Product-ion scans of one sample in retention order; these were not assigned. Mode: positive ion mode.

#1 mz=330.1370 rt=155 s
- MAJOR, >25%: 109.063	150.092	168.104	169.093
- MODERATE, 5-25%: 70.068	81.076	86.098	102.054	109.070	109.076	110.068	122.098	123.079	125.000	126.090	126.098	133.066	134.103	136.081	137.061	145.057	169.073	169.083	184.102	187.089	214.096	228.116	228.136

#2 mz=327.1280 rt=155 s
- MAJOR, >25%: 123.080	123.087	194.116
- MODERATE, 5-25%: 105.070	109.074	110.062	111.084	114.056	116.076	130.102	132.065	136.074	136.084	145.065	146.098	152.108	160.051	160.061	167.072	167.127	169.084	175.007	195.118	212.146	264.128	269.126	287.127	310.111

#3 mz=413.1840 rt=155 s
- MAJOR, >25%: 251.150	294.150	352.199	395.205
- MODERATE, 5-25%: 86.065	95.090	135.090	136.062	145.065	149.072	151.057	169.080	193.135	225.130	230.123	233.137	234.160	252.155	252.187	281.091	294.165	295.164	298.151	352.217	367.185	395.170	396.193	396.207

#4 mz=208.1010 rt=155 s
- MAJOR, >25%: 84.963	120.083	121.089	135.101	148.111	162.129	163.129	190.120
- MODERATE, 5-25%: 94.062	95.060	106.066	107.082	108.081	108.089	109.077	117.057	117.076	122.096	123.090	132.083	134.097	136.107	136.115	146.096	149.109	149.122	163.118	172.119

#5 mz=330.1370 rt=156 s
- MAJOR, >25%: 109.067	123.079	133.060	150.092	150.099	151.081	168.098	168.105	169.089	198.113
- MODERATE, 5-25%: 81.068	81.075	83.057	116.069	123.088	127.075	130.050	140.108	145.061	152.108	153.059	169.109	170.093	179.078	186.117	212.132	230.110	291.103

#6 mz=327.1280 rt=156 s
- MAJOR, >25%: 123.080	194.119
- MODERATE, 5-25%: 109.064	109.074	112.080	114.057	124.079	130.049	132.065	136.078	149.096	151.120	152.108	212.124
- MINOR, <5%: 83.058	83.088	98.061	108.083	111.052	119.051	124.110	135.078	139.080	145.060	148.116	164.119	208.105	245.171

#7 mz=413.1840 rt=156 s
- MAJOR, >25%: 251.152	294.153	352.203	395.191	395.207	396.213
- MODERATE, 5-25%: 114.058	118.058	126.056	162.045	183.116	184.050	190.124	193.133	195.117	216.058	219.139	233.139	254.109	261.136	281.146	295.159	323.174	336.207	353.209	367.192	371.189	396.227

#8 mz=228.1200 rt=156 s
- MAJOR, >25%: 128.062	129.071	156.082
- MODERATE, 5-25%: 99.043	127.056	128.049	128.071	129.065	130.068	143.073	144.080	154.061	154.069	155.074	157.078	183.090	183.100
- MINOR, <5%: 55.052	72.044	81.072	83.088	98.095	99.049	119.087	127.049	167.078	168.086	210.154

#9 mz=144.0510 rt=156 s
- MAJOR, >25%: 77.039	103.055	115.054	117.058	127.055	128.050
- MODERATE, 5-25%: 89.040	91.055	102.046	116.050	116.061	117.070	118.065	128.059	129.057	130.064	142.067
- MINOR, <5%: 78.043	79.058	90.044	92.067	101.034	101.043	116.071	117.077	126.047	130.070	141.062

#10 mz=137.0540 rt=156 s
- MAJOR, >25%: 94.066	108.080
- MODERATE, 5-25%: 67.057	77.037	91.055	93.060	94.074	95.048	95.072	122.057
- MINOR, <5%: 78.047	92.047	94.041	96.062	96.082	106.061	107.048	107.054	109.061	109.085	118.065	119.034	121.080	121.087	122.064	122.091	123.066	123.073

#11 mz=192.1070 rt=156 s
- MAJOR, >25%: 121.085	121.093	134.097	135.096	146.064	146.096	158.103	162.126	174.130	175.130
- MODERATE, 5-25%: 83.064	91.054	107.074	110.077	110.088	111.060	120.081	122.073	122.098	131.074	133.068	147.063	148.108	151.067	158.093	172.113	173.088	174.147

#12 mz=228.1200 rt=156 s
- MAJOR, >25%: 128.063	129.070	156.081
- MODERATE, 5-25%: 83.086	99.041	99.047	112.114	127.055	128.075	130.065	143.072	144.080	146.082	154.072	157.073	168.076	183.090	183.100
- MINOR, <5%: 74.068	88.038	110.065	111.045	115.052	116.076	157.084	167.070	168.090	169.076

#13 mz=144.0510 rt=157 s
- MAJOR, >25%: 77.040	91.054	103.054	115.054	116.062	127.055	128.051
- MODERATE, 5-25%: 101.038	102.047	117.056	117.064	117.071	118.070	129.060	142.062	142.069
- MINOR, <5%: 78.043	89.039	90.043	90.049	90.056	118.062	126.048	129.051	130.059	130.067	140.050	141.057

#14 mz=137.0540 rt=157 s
- MAJOR, >25%: 94.064	108.082
- MODERATE, 5-25%: 55.940	77.038	80.049	80.054	91.054	92.050	93.056	95.071	109.083	120.083	121.081	122.065
- MINOR, <5%: 67.057	68.051	80.057	81.062	81.069	95.048	95.061	96.084	104.048	107.057	120.050	121.089	122.096	137.057

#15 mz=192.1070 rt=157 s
- MAJOR, >25%: 121.091	134.097	135.103	146.103	162.128	174.123
- MODERATE, 5-25%: 77.040	83.055	91.053	105.070	107.074	111.054	111.063	118.070	119.059	120.081	122.070	122.096	133.075	133.089	146.094	147.103	148.051	148.110	149.117	149.127	151.059	158.093

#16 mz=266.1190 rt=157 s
- MAJOR, >25%: 167.045
- MODERATE, 5-25%: 69.045	69.050	95.058	95.064	138.068	166.062	184.072	220.134	248.129	249.126
- MINOR, <5%: 108.086	112.969	120.078	121.098	123.080	134.062	134.096	134.105	136.112	140.081	140.089	146.098	160.113	168.047	174.093	178.128	221.132

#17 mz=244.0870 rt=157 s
- MAJOR, >25%: 130.051	142.050	198.112
- MODERATE, 5-25%: 69.074	84.048	85.030	93.072	97.067	107.090	109.101	111.079	112.114	123.081	134.096	142.058	156.067	169.086	169.097	170.096	188.150	199.116	207.134
- MINOR, <5%: 74.060	146.102	152.129	162.096	175.099	200.117

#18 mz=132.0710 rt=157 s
- MAJOR, >25%: 77.041	90.048	117.058	117.065
- MODERATE, 5-25%: 62.016	72.936	78.035	78.045	82.073	89.032	89.039	90.038	91.052	104.052	104.062	105.065	105.071	111.019	115.050	115.061	116.061	130.060	130.070
- MINOR, <5%: 63.989	79.042	104.044	116.045	132.068

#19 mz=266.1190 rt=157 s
- MAJOR, >25%: 167.046
- MODERATE, 5-25%: 69.048	95.061	95.068	134.096	138.065	138.072	166.061	184.072	220.141	230.124
- MINOR, <5%: 91.058	110.066	120.083	122.077	134.102	136.078	146.093	151.121	164.108	166.073	168.045	202.125	204.136	221.135	248.132	249.124	250.132

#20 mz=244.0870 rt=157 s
- MAJOR, >25%: 130.050	142.050
- MODERATE, 5-25%: 69.069	79.050	84.044	85.029	91.056	95.017	102.055	107.085	109.102	110.099	111.083	112.113	123.079	128.054	146.102	156.065	169.088	198.112	198.129	199.119	228.161
- MINOR, <5%: 107.091	136.077	140.112	203.119	215.088

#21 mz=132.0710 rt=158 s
- MAJOR, >25%: 117.058
- MODERATE, 5-25%: 65.047	77.038	79.047	90.049	91.053	105.065	105.070	115.056	118.061	130.066	132.073
- MINOR, <5%: 66.037	77.043	78.038	79.058	89.039	91.043	93.067	94.063	101.037	103.051	103.056	104.047	105.050	106.057	107.050	116.060

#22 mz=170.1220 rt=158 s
- MAJOR, >25%: 55.056	83.085	112.112	115.054	115.063	116.057	128.059	143.070	143.076	144.079	154.068	168.080
- MODERATE, 5-25%: 89.038	110.068	113.038	116.049	127.052	128.066	129.062	130.065	134.024	141.063	141.082	145.087	155.066	155.074	156.084	168.072

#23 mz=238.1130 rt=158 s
- MAJOR, >25%: 122.096	145.092	160.119	174.126	178.124
- MODERATE, 5-25%: 91.059	107.079	109.078	120.080	121.086	134.096	135.090	136.109	137.081	138.090	146.094	148.080	148.113	149.118	150.094	159.106	160.109	176.106	179.132	192.141	220.106	220.139	221.172

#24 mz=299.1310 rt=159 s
- MAJOR, >25%: 84.042	96.051	98.097	109.070	109.077	112.113	123.082	137.072	138.095	160.115	167.118	172.103	195.109	195.119	195.147	196.134	253.148	253.160	253.167	281.156
- MODERATE, 5-25%: 70.067	95.054	98.060	114.055	116.074	124.079	149.113	209.108

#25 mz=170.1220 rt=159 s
- MAJOR, >25%: 55.057	77.037	83.086	83.094	111.049	112.115	115.054	127.058	128.048	128.065	144.083	156.073
- MODERATE, 5-25%: 79.053	79.058	89.043	112.104	115.065	116.057	116.065	117.061	141.066	143.080	154.060	154.068	155.081	156.062	168.090	168.100

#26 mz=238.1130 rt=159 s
- MAJOR, >25%: 122.094	134.094	144.082	145.089	148.113	159.108	160.113	174.129	176.104	178.124	193.141	202.125
- MODERATE, 5-25%: 109.079	120.079	121.093	122.101	124.074	132.080	134.104	135.109	136.078	148.077	159.099	175.124	180.101	192.090	192.131	220.135

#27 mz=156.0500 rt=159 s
- MAJOR, >25%: 127.057	128.051	128.061	128.069	129.057	129.074	130.065	141.061	154.064
- MODERATE, 5-25%: 82.071	93.046	101.040	102.043	103.055	112.076	114.043	115.055	116.058	117.038	117.056	120.024	127.050	130.057	130.074	138.092	139.051	140.050	141.073

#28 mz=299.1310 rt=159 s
- MAJOR, >25%: 70.064	83.053	95.089	112.081	112.113	114.054	123.090	134.100	136.063	156.082	159.111	195.118	196.135	253.154
- MODERATE, 5-25%: 94.069	120.088	121.102	140.076	147.079	148.078	151.076	152.089	195.148	195.160	210.149	227.153	238.095	240.127

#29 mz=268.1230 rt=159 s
- MAJOR, >25%: 121.089	162.129	186.127	204.137	204.146
- MODERATE, 5-25%: 120.080	121.098	122.102	124.079	131.085	138.095	146.096	148.078	160.109	160.116	161.117	162.138	163.130	163.138	165.104	166.083	205.147	208.094	208.102	214.124	232.135	250.139	250.151

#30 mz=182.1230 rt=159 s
- MAJOR, >25%: 83.086	84.087	107.082	124.111	124.118
- MODERATE, 5-25%: 55.055	79.054	82.065	83.092	84.081	93.050	97.971	100.966	107.088	108.083	109.076	115.044	115.053	121.076	122.100	123.082	123.089	128.051	146.067	148.114	154.063	165.140	180.063

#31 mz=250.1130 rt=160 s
- MAJOR, >25%: 121.090	122.095	160.111	162.129	186.126	204.139
- MODERATE, 5-25%: 120.082	134.095	135.106	145.088	146.097	149.113	152.076	159.106	160.122	162.091	175.104	186.090	188.109	188.141	190.126	192.099	192.112	205.137	205.168	232.100	232.139	234.154

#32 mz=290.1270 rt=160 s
- MAJOR, >25%: 96.047	96.057	111.045	128.069	128.076	145.076	158.094	172.061	172.084	172.096	173.095	174.057	272.150
- MODERATE, 5-25%: 103.059	128.050	130.067	132.084	144.040	144.050	145.081	173.103	179.131	183.102	190.072	190.094	199.135	272.135	273.149

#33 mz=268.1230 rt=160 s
- MAJOR, >25%: 121.090	162.127	204.138
- MODERATE, 5-25%: 122.097	146.097	148.071	148.080	160.113	160.118	163.128	163.137	165.102	166.087	167.095	186.127	186.138	205.139	205.148	208.095	214.123	232.141	250.142
- MINOR, <5%: 161.115	164.101	171.104	193.030	208.104	209.142

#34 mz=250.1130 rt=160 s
- MAJOR, >25%: 121.088	122.097	162.128	186.128	204.140
- MODERATE, 5-25%: 106.070	109.081	121.093	134.097	135.095	136.076	145.096	146.098	147.105	148.110	150.090	159.105	160.109	160.119	164.111	175.104	176.113	188.141	204.131	205.172	214.124	232.131	250.116

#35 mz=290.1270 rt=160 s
- MAJOR, >25%: 96.049	111.043	128.074	172.061	172.089	173.096	174.056	272.149
- MODERATE, 5-25%: 91.060	96.043	103.058	118.071	128.066	133.107	144.044	144.050	145.074	145.084	146.094	157.078	159.092	172.069	174.134	177.094	183.118	190.098	254.142	272.166

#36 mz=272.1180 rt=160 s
- MAJOR, >25%: 84.049	95.051	96.044	104.108	111.044	111.083	112.080	112.111	114.096	122.095	123.088	128.068	128.074	134.092	137.058	137.097	144.109	151.101	154.087	165.076	172.059	214.110	236.131	254.139
- MODERATE, 5-25%: 108.078	109.067	174.107	255.117

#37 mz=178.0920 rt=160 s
- MAJOR, >25%: 109.075	121.088	145.089
- MODERATE, 5-25%: 91.057	92.054	93.059	94.064	95.066	106.064	107.074	120.044	120.082	122.095	130.064	132.082	133.089	134.062	134.096	135.108	136.074	136.080	137.083	144.079	144.091	158.095	160.111	160.118	162.087

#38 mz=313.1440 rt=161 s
- MAJOR, >25%: 109.076	195.113	295.170
- MODERATE, 5-25%: 84.082	97.065	98.063	111.082	112.112	114.055	121.089	122.100	123.082	125.000	125.092	131.084	138.066	156.089	170.124	173.097	184.077	191.119	203.148	207.154	221.161	267.159	277.159	278.184	295.188

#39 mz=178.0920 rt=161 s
- MAJOR, >25%: 109.075	121.090	134.097	144.082	145.090
- MODERATE, 5-25%: 78.039	79.054	94.063	94.069	105.072	106.064	107.074	108.080	118.069	120.079	130.065	131.070	132.079	135.106	136.061	136.076	137.069	148.078	148.112	160.116	161.070	162.088	162.097

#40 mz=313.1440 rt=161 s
- MAJOR, >25%: 109.076	195.113	295.163	295.177
- MODERATE, 5-25%: 84.049	86.100	87.045	104.107	114.053	115.068	129.069	130.070	137.095	137.108	138.090	163.090	166.069	169.100	178.122	184.071	195.091	196.117	206.143	238.122	249.162	254.140	277.147	296.167

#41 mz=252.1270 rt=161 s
- MAJOR, >25%: 71.056	109.076	112.116	120.082	121.090	122.097	123.089	135.083	159.108	160.113	161.119	162.092	162.123	162.128	172.114	174.128	178.123	188.147	192.140	206.125	216.141	234.149
- MODERATE, 5-25%: 95.051	131.072	135.101	137.110	198.124	216.102

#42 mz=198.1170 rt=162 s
- MAJOR, >25%: 100.077	122.097	123.081
- MODERATE, 5-25%: 70.063	80.050	81.077	86.060	94.066	109.080	111.079	114.058	121.016	121.070	134.098	137.097	140.111	152.107	169.076	180.134	180.147	184.098
- MINOR, <5%: 98.105	107.084	115.056	125.065	125.113	151.124	152.119

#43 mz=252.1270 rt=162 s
- MAJOR, >25%: 105.075	109.074	109.083	112.079	112.116	120.086	121.089	121.098	122.093	122.103	146.096	160.111	160.123	162.130	174.128	178.118	188.142	192.144	216.140	217.135	234.157
- MODERATE, 5-25%: 95.059	112.108	136.080	161.107	167.129	188.152	198.125

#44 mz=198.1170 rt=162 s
- MAJOR, >25%: 100.075	122.095	123.082
- MODERATE, 5-25%: 68.046	86.060	91.052	95.087	97.077	99.058	105.072	110.075	110.095	114.057	120.025	122.105	124.114	127.052	131.061	135.092	140.108	141.097	151.096	152.127	154.066	168.085	169.076	182.100	183.096

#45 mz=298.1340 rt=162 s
- MAJOR, >25%: 94.067	112.075	114.053	133.071	134.102	136.062	164.144	166.086	178.120	181.090	209.142	210.144	210.153	240.162	252.167	280.175
- MODERATE, 5-25%: 103.043	105.085	107.082	119.054	123.082	134.069	136.083	140.076	147.079	254.101	280.158	281.152

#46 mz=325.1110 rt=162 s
- MAJOR, >25%: 118.047	148.084	166.086	268.120
- MODERATE, 5-25%: 70.067	109.071	114.053	118.054	119.087	123.081	149.067	150.056	165.079	181.105	192.088	192.102	207.117	213.119	222.115	227.065	250.108	263.143	266.123	269.127	280.173	289.152	307.170	309.151

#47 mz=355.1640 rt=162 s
- MAJOR, >25%: 112.090	123.085	145.070	176.120	222.122	254.150	299.172
- MODERATE, 5-25%: 84.081	113.057	113.065	114.053	117.069	134.059	135.082	153.099	176.105	177.075	189.109	190.136	198.113	218.142	223.134	239.141	248.124	251.124	264.161	268.122	310.214

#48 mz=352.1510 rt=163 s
- MAJOR, >25%: 105.079	114.055	120.079	121.084	136.071	137.101	140.079	148.114	164.073	164.081	178.122	180.108	204.093	220.137	223.109	223.122	224.108	237.164	241.130	243.163	251.146	260.125	268.110	280.173	306.173	316.194	335.173	335.205

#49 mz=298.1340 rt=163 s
- MAJOR, >25%: 109.087	114.056	123.080	133.062	134.098	136.064	136.123	164.139	164.146	166.084	166.094	209.142	209.153	210.151	221.125	253.155
- MODERATE, 5-25%: 105.076	108.081	128.068	144.074	174.128	190.091	195.106	199.118	207.155	252.168	280.148	281.156

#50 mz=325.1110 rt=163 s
- MAJOR, >25%: 70.065	110.096	114.056	118.047	123.083	148.075	149.106	150.092	162.096	164.102	166.087	192.116	193.130	213.130	223.111	224.150	227.064	234.108	240.120	243.107	262.149	267.108	268.116	279.180	307.162	308.192	309.149
- MODERATE, 5-25%: 144.071

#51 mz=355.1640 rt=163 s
- MAJOR, >25%: 70.067	114.056	123.080	125.066	176.120	209.127	218.133	222.121	222.132	236.134	253.167	254.147	254.163	277.158	279.157	338.171	338.183
- MODERATE, 5-25%: 85.037	109.063	112.118	116.078	124.077	236.122	236.149	236.167	278.155	309.140	337.149

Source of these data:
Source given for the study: cover crops
Preparation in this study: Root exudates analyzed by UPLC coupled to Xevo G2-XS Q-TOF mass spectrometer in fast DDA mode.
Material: root exudate
Study: CoverCrop RootExudates LCMS/MS DDA
MassIVE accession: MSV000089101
